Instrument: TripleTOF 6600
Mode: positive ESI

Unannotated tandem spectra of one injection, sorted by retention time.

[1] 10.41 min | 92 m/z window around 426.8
>30%: 359.794, 371.790, 385.808, 399.345, 430.883, 441.797, 442.801, 445.793, 447.797, 449.786. 10-30%: 363.780, 392.811, 404.791, 432.884.

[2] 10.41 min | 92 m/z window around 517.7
>30%: 371.792, 441.799, 442.800, 445.793, 449.787, 503.199. 10-30%: 404.791, 443.795, 446.794, 447.792, 459.807, 463.803, 482.826, 486.821.

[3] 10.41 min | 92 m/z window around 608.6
>30%: 355.065, 441.801, 482.724, 489.722, 500.843, 503.701, 510.688, 526.720, 527.743, 531.724, 552.708, 559.909, 561.886, 577.739.

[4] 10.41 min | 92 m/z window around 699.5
>30%: 523.661, 539.652, 555.725, 556.659, 559.685, 577.759, 592.616, 593.621, 598.648, 601.653, 612.665, 646.530, 666.717, 671.634.

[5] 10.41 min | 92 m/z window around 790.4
>30%: 610.568, 640.662, 643.660, 650.662, 654.659, 670.571, 689.587, 690.671, 691.507, 703.595, 705.619, 711.625, 716.467, 730.670.

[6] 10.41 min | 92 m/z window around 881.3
>30%: 594.636, 617.778, 649.553, 685.605, 690.570, 732.592, 736.574, 738.440, 738.567, 748.589, 751.597, 761.566, 788.529, 921.979.

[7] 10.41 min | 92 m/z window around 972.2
>30%: 590.718, 705.657, 706.632, 710.421, 714.515, 771.569, 772.494, 790.547, 804.472, 812.405, 825.601, 828.476, 851.451, 893.441.

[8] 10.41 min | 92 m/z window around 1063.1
>30%: 781.458, 827.480, 829.447, 840.497, 843.512, 859.458, 860.590, 873.504, 877.510, 882.564, 894.492, 898.474, 922.512, 965.400.

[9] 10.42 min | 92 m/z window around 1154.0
>30%: 823.558, 854.374, 859.381, 872.479, 886.448, 895.413, 927.651, 946.519, 961.470, 962.340, 968.400, 971.535, 1021.292, 1036.505.

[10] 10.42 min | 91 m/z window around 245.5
>30%: 182.958, 223.062, 223.985, 269.954, 271.954. 10-30%: 149.020, 207.029, 208.940, 214.914, 217.104, 230.887, 239.085, 273.951, 279.156.

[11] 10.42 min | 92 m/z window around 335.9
>30%: 281.048, 297.079, 301.137. 10-30%: 258.863, 272.876, 282.048, 283.046, 298.079, 299.067, 300.869, 308.086, 313.902, 355.068, 371.095.

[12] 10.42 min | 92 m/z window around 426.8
>30%: 371.793, 393.294, 399.349, 404.791, 432.882, 441.796, 443.800, 445.790, 447.793, 449.785. 10-30%: 318.789, 421.321, 450.785, 453.782.

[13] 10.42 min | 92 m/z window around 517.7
>30%: 371.792, 441.799, 442.799, 443.799, 445.793, 449.789. 10-30%: 404.789, 439.804, 446.793, 447.792, 459.807, 463.804, 482.827, 503.198.

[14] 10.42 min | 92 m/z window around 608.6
>30%: 355.070, 442.805, 445.786, 483.670, 484.767, 487.832, 498.858, 500.853, 516.852, 527.750, 530.735, 559.890, 560.898, 615.132.

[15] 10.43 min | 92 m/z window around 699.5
>30%: 214.913, 524.759, 577.707, 581.595, 581.698, 590.589, 597.566, 597.673, 612.716, 626.609, 626.652, 658.679, 702.293, 1122.460.

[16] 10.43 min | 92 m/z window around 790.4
>30%: 549.680, 594.688, 595.626, 614.689, 623.709, 631.698, 633.600, 634.638, 639.667, 642.627, 651.701, 665.651, 681.663, 689.560.

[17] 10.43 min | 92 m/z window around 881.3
>30%: 641.650, 655.539, 657.579, 659.618, 674.073, 680.602, 684.626, 692.500, 701.605, 709.561, 711.534, 728.622, 740.591, 764.617.

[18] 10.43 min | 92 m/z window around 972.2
>30%: 632.680, 729.586, 733.603, 743.443, 766.676, 774.555, 791.016, 795.558, 800.545, 810.505, 826.552, 839.684, 849.408, 873.453.

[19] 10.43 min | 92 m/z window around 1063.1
>30%: 120.080, 722.605, 762.594, 795.676, 806.585, 847.517, 849.424, 854.474, 870.491, 874.367, 910.488, 913.451, 947.400, 976.552.

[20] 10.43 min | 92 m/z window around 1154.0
>30%: 715.349, 746.661, 806.547, 847.507, 853.472, 882.400, 884.414, 889.588, 919.464, 930.396, 931.395, 960.578, 968.406, 1013.389.

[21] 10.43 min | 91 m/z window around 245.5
>30%: 182.959, 223.061, 269.955, 271.952. 10-30%: 149.021, 205.086, 207.030, 214.914, 217.104, 223.984, 239.085, 273.953, 279.156, 281.048.

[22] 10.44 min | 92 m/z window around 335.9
>30%: 281.047, 282.048, 297.079, 301.137. 10-30%: 258.860, 283.045, 298.080, 299.068, 313.902, 355.066, 371.100. <10%: 300.873, 308.085, 371.313.

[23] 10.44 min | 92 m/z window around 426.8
>30%: 371.797, 393.294, 399.344, 404.786, 413.808, 421.326, 441.805, 443.803, 445.795, 449.784, 467.811. 10-30%: 392.804, 442.802, 451.786.

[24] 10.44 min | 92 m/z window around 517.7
>30%: 371.790, 441.797, 442.801, 443.797, 445.793, 449.787. 10-30%: 439.803, 446.791, 447.792, 459.808, 463.801, 482.821, 486.820, 503.200.

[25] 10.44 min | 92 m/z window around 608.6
>30%: 355.073, 356.067, 479.739, 480.720, 486.724, 513.737, 526.734, 527.740, 531.724, 544.743, 551.650, 553.689, 555.739, 615.136.

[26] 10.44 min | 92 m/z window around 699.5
>30%: 499.687, 521.713, 523.766, 535.677, 554.709, 592.682, 593.680, 597.658, 608.683, 643.677, 646.630, 651.720, 689.156, 695.389.

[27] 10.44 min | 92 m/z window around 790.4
>30%: 568.689, 568.820, 590.663, 611.635, 634.579, 635.596, 639.712, 642.605, 678.585, 693.642, 704.587, 717.563, 719.626, 737.557.

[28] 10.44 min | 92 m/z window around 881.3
>30%: 594.764, 598.668, 637.540, 684.771, 700.583, 711.664, 714.567, 763.535, 775.491, 777.451, 813.021, 817.517, 868.447, 908.353.

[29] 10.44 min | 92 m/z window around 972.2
>30%: 679.606, 721.799, 729.624, 738.589, 740.511, 770.497, 774.525, 778.568, 834.448, 836.498, 860.461, 868.586, 873.381, 1107.491.

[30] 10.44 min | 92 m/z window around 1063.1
>30%: 793.409, 833.520, 856.502, 868.430, 880.344, 880.492, 881.382, 887.430, 926.460, 929.575, 931.426, 935.450, 937.401, 1023.538.

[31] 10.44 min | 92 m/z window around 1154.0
>30%: 811.417, 883.535, 893.548, 903.435, 905.553, 909.378, 943.448, 970.553, 978.449, 979.521, 981.574, 988.600, 1075.503, 1101.503.

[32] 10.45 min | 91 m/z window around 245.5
>30%: 149.020, 182.958, 223.061, 223.984, 269.955, 271.953, 279.157. 10-30%: 205.083, 207.027, 217.102, 226.178, 239.086, 273.950, 281.047.

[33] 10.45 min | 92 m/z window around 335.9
>30%: 281.048, 297.078, 301.137. 10-30%: 258.858, 282.049, 283.045, 298.079, 299.074, 308.086, 313.901, 355.066, 371.095. <10%: 272.875, 360.885.

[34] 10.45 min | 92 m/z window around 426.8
>30%: 371.795, 404.789, 441.795, 445.798, 449.784, 450.798. 10-30%: 367.799, 372.798, 389.806, 393.292, 398.757, 414.804, 442.801, 447.790.

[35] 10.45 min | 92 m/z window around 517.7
>30%: 441.797, 442.797, 445.794, 446.791, 449.786. 10-30%: 371.792, 439.799, 443.797, 447.793, 459.806, 463.805, 482.823, 486.822, 503.196.

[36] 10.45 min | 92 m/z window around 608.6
>30%: 355.068, 434.728, 441.798, 460.815, 461.808, 485.696, 500.854, 505.704, 513.715, 526.726, 528.679, 532.731, 534.689, 564.762.

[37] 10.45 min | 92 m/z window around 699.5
>30%: 429.085, 498.778, 545.664, 554.737, 558.756, 559.643, 563.672, 583.590, 585.678, 587.710, 597.653, 601.662, 646.594, 695.370.

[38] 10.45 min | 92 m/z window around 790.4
>30%: 514.703, 576.655, 584.587, 639.591, 646.644, 646.695, 655.638, 674.639, 685.665, 686.582, 688.559, 699.820, 703.575, 721.681.

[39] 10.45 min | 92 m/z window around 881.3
>30%: 603.665, 624.611, 659.543, 672.591, 708.565, 724.628, 754.542, 755.492, 763.517, 777.188, 795.554, 801.313, 816.464, 821.617.

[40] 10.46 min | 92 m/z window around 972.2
>30%: 689.507, 701.471, 712.655, 726.429, 739.511, 763.483, 786.546, 816.379, 825.437, 833.449, 844.691, 868.452, 878.647, 888.368.

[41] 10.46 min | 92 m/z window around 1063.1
>30%: 120.078, 785.497, 799.498, 829.488, 844.409, 863.465, 866.477, 869.503, 872.429, 914.447, 923.418, 928.307, 931.540, 1027.384.

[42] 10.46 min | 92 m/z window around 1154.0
>30%: 120.079, 845.518, 863.457, 879.481, 909.501, 917.683, 923.487, 926.553, 930.308, 938.361, 942.524, 971.464, 1006.525, 1040.512.

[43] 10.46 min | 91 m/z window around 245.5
>30%: 182.959, 223.061, 223.987, 226.177, 244.188, 266.169, 269.955, 271.954, 279.156. 10-30%: 149.020, 205.082, 217.105, 239.087, 281.049.

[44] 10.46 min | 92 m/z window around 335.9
>30%: 281.047, 297.079, 301.137. 10-30%: 258.862, 282.047, 283.046, 298.081, 299.065, 308.085, 313.900, 360.888. <10%: 272.878, 302.138, 355.065.

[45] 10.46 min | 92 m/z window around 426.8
>30%: 371.793, 413.807, 441.799, 445.794, 449.787. 10-30%: 359.792, 372.793, 393.297, 404.790, 417.792, 443.800, 445.115, 447.794, 467.796.

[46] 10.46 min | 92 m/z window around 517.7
>30%: 371.791, 441.797, 442.797, 445.793, 449.784. 10-30%: 404.788, 439.802, 443.794, 446.791, 447.788, 459.809, 463.804, 482.823, 486.816.

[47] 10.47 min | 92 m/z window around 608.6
>30%: 214.914, 355.062, 441.796, 472.641, 474.704, 481.727, 484.727, 495.727, 498.707, 499.752, 516.749, 521.736, 576.730, 596.637.

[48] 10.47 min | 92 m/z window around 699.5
>30%: 475.670, 526.651, 550.616, 552.698, 554.738, 564.128, 576.743, 593.650, 596.784, 601.618, 602.728, 639.671, 646.634, 690.335.

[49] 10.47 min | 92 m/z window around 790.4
>30%: 577.658, 606.589, 614.674, 632.788, 641.564, 652.604, 669.602, 689.548, 707.598, 716.646, 717.521, 738.605, 757.599, 799.390.

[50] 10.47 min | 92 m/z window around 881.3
>30%: 593.662, 602.585, 652.712, 668.689, 706.670, 707.593, 712.483, 724.613, 732.583, 736.676, 737.596, 753.481, 757.716, 772.563.

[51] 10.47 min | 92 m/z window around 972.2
>30%: 751.675, 763.488, 764.585, 768.436, 769.495, 796.580, 805.440, 806.625, 811.412, 841.513, 860.456, 870.479, 915.478, 939.419.

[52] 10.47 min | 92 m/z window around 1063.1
>30%: 765.697, 849.381, 852.522, 855.426, 861.396, 864.474, 877.464, 882.527, 902.488, 915.411, 937.835, 956.776, 976.458, 982.408.

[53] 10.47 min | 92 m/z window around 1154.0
>30%: 774.353, 786.481, 822.602, 826.649, 844.469, 856.512, 861.420, 880.414, 911.402, 916.546, 961.408, 977.506, 992.626, 1078.526.

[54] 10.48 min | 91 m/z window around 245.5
>30%: 226.177, 244.187, 266.169, 269.955, 271.953. 10-30%: 182.958, 208.167, 223.060, 223.985, 227.180. <10%: 214.914, 217.104, 273.950, 281.047.

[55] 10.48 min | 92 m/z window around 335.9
>30%: 281.047, 297.078, 301.137. 10-30%: 272.875, 282.049, 283.044, 298.078, 299.064, 300.871, 308.087, 313.900, 355.065, 360.883, 371.096.

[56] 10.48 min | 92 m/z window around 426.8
>30%: 371.792, 393.293, 404.790, 413.804, 417.799, 421.325, 441.795, 442.804, 445.117, 445.794, 449.785, 450.792, 467.796. 10-30%: 443.796.

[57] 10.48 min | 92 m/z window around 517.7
>30%: 371.791, 441.797, 442.798, 445.792, 449.786. 10-30%: 404.789, 439.801, 443.796, 446.792, 447.793, 459.811, 482.827, 486.818, 503.199.

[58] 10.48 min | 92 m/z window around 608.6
>30%: 355.063, 454.838, 474.697, 474.835, 479.677, 484.726, 492.744, 500.849, 507.716, 528.723, 538.677, 559.903, 578.710, 581.350.

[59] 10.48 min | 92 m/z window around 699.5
>30%: 528.653, 531.732, 535.696, 560.614, 569.632, 583.640, 592.695, 593.686, 594.653, 599.657, 620.606, 640.657, 649.639, 657.650.

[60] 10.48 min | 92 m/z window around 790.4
>30%: 580.666, 602.655, 619.575, 625.552, 626.619, 639.671, 653.638, 664.660, 689.604, 690.617, 694.490, 714.629, 716.602, 767.785.

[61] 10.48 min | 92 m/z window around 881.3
>30%: 642.569, 672.749, 682.574, 687.666, 706.579, 712.552, 731.706, 741.581, 752.516, 753.580, 797.599, 838.462, 901.476, 922.011.

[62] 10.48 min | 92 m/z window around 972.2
>30%: 652.672, 658.566, 743.825, 744.595, 756.578, 785.445, 813.525, 824.403, 831.456, 855.423, 866.553, 897.521, 909.561, 1137.551.

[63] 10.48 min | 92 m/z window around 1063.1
>30%: 726.382, 739.541, 826.607, 841.445, 847.479, 849.553, 851.355, 861.624, 863.623, 883.529, 913.508, 930.443, 931.418, 1041.559.

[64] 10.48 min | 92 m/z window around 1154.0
>30%: 120.076, 739.497, 830.668, 860.558, 882.458, 897.426, 902.537, 908.404, 934.503, 945.370, 948.522, 978.527, 990.409, 1022.441.

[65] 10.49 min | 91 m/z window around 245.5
>30%: 226.178, 244.189, 266.169. 10-30%: 182.958, 208.166, 227.180, 269.956, 271.953. <10%: 149.021, 223.060, 223.986, 245.191, 267.171, 279.155.

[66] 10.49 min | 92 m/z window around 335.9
>30%: 281.048, 297.079, 301.138. 10-30%: 258.858, 272.875, 282.049, 283.046, 298.081, 299.068, 300.873, 303.238, 308.085, 313.902. <10%: 360.881.

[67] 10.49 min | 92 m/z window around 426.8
>30%: 371.790, 404.787, 441.800, 445.789, 449.790. 10-30%: 367.799, 375.790, 415.799, 421.329, 430.883, 442.799, 443.797, 447.787, 450.789.

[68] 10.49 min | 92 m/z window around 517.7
>30%: 441.797, 442.796, 443.797, 445.792, 449.787. 10-30%: 371.792, 404.791, 439.806, 446.793, 447.791, 459.811, 463.801, 482.824, 486.817.

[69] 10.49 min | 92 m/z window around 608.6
>30%: 355.065, 441.794, 458.692, 474.691, 483.716, 490.027, 502.730, 548.675, 550.732, 553.689, 556.644, 558.722, 568.641, 577.751.

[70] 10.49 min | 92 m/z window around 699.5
>30%: 478.673, 561.653, 564.682, 571.614, 589.602, 592.559, 592.916, 595.635, 612.710, 613.662, 615.676, 640.645, 658.594, 661.628.

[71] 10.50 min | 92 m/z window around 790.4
>30%: 561.676, 570.655, 607.636, 633.673, 641.590, 641.990, 650.566, 668.598, 694.623, 695.868, 696.640, 701.583, 722.572, 741.581.

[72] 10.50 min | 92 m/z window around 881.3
>30%: 618.607, 638.581, 644.637, 656.593, 680.533, 687.473, 689.587, 697.531, 753.445, 758.854, 775.428, 796.627, 802.488, 819.578.

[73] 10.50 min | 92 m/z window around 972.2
>30%: 679.533, 698.560, 724.639, 751.598, 763.573, 775.547, 781.634, 783.626, 791.591, 804.753, 835.905, 850.338, 853.698, 911.519.

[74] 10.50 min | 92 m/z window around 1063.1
>30%: 781.951, 798.495, 800.524, 827.501, 830.450, 843.371, 869.403, 873.441, 878.912, 896.569, 932.451, 938.458, 945.494, 957.465.

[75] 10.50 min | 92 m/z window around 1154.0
>30%: 800.659, 815.606, 840.383, 850.406, 854.437, 870.337, 919.606, 919.668, 942.571, 978.605, 985.473, 989.400, 992.495, 1107.592.

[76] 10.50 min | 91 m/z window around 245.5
>30%: 226.179, 244.189, 266.170. 10-30%: 182.959, 208.168, 223.061, 227.180, 269.956, 271.953. <10%: 149.020, 223.985, 245.192, 267.172, 279.156.

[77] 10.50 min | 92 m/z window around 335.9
>30%: 281.049, 282.050, 297.080, 301.139. 10-30%: 282.134, 283.047, 298.080, 299.068, 300.878, 303.237, 308.084, 313.901, 355.068, 360.887.

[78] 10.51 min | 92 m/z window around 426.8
>30%: 371.797, 399.345, 404.790, 425.211, 441.795, 445.793, 449.788, 467.802. 10-30%: 393.293, 413.807, 421.324, 442.801, 446.790, 450.796.

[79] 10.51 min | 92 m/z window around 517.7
>30%: 371.794, 441.799, 442.799, 445.795. 10-30%: 404.789, 439.805, 443.798, 446.794, 447.794, 449.787, 459.812, 463.802, 482.825, 503.201.

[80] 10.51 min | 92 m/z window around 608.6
>30%: 355.068, 356.079, 441.794, 485.730, 489.738, 498.654, 500.856, 509.677, 514.614, 526.701, 527.732, 535.853, 548.737, 593.681.

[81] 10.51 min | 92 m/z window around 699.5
>30%: 486.702, 540.612, 550.730, 554.727, 556.713, 558.630, 581.657, 586.606, 623.596, 632.697, 636.624, 639.539, 639.616, 646.586.

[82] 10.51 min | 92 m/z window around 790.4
>30%: 214.914, 535.647, 555.693, 568.582, 596.689, 631.766, 640.667, 659.581, 665.551, 668.663, 671.522, 725.645, 758.572, 784.771.

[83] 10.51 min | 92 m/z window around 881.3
>30%: 613.589, 683.444, 695.158, 708.594, 712.646, 715.301, 717.603, 718.518, 722.516, 736.533, 737.561, 744.524, 752.553, 764.514.

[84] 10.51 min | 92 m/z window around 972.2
>30%: 679.757, 740.562, 755.464, 778.520, 779.492, 780.663, 787.437, 792.544, 812.636, 826.458, 826.567, 830.454, 835.498, 890.569.

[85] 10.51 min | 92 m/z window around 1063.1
>30%: 120.077, 755.533, 785.524, 787.671, 816.572, 824.550, 830.383, 832.566, 834.183, 834.678, 850.471, 888.500, 929.546, 1107.493.

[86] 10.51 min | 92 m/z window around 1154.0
>30%: 120.076, 602.271, 702.368, 879.465, 880.631, 897.416, 932.432, 975.469, 991.549, 992.389, 995.507, 1013.563, 1022.482, 1032.369.

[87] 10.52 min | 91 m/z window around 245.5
>30%: 226.178, 244.188, 266.170, 269.955, 271.952. 10-30%: 182.958, 208.165, 223.060, 223.984, 227.178. <10%: 149.020, 245.190, 267.171, 279.154.

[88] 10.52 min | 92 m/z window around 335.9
>30%: 281.047, 297.079, 301.137. 10-30%: 282.049, 283.045, 298.079, 299.066, 300.870, 308.083, 313.901, 355.064, 360.883. <10%: 258.859, 358.888.

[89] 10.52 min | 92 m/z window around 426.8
>30%: 367.804, 371.794, 404.789, 413.803, 421.321, 441.796, 445.791, 449.786. 10-30%: 255.190, 385.811, 425.209, 443.793, 446.795, 453.780.

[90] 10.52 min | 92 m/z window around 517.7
>30%: 371.790, 441.796, 442.798, 443.796, 445.791, 446.790, 449.786. 10-30%: 404.792, 439.803, 447.794, 459.806, 463.798, 482.825, 486.816.

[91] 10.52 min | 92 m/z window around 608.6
>30%: 221.080, 355.066, 501.733, 511.709, 514.745, 519.672, 526.731, 544.716, 545.752, 554.724, 555.678, 558.738, 568.728, 598.751.
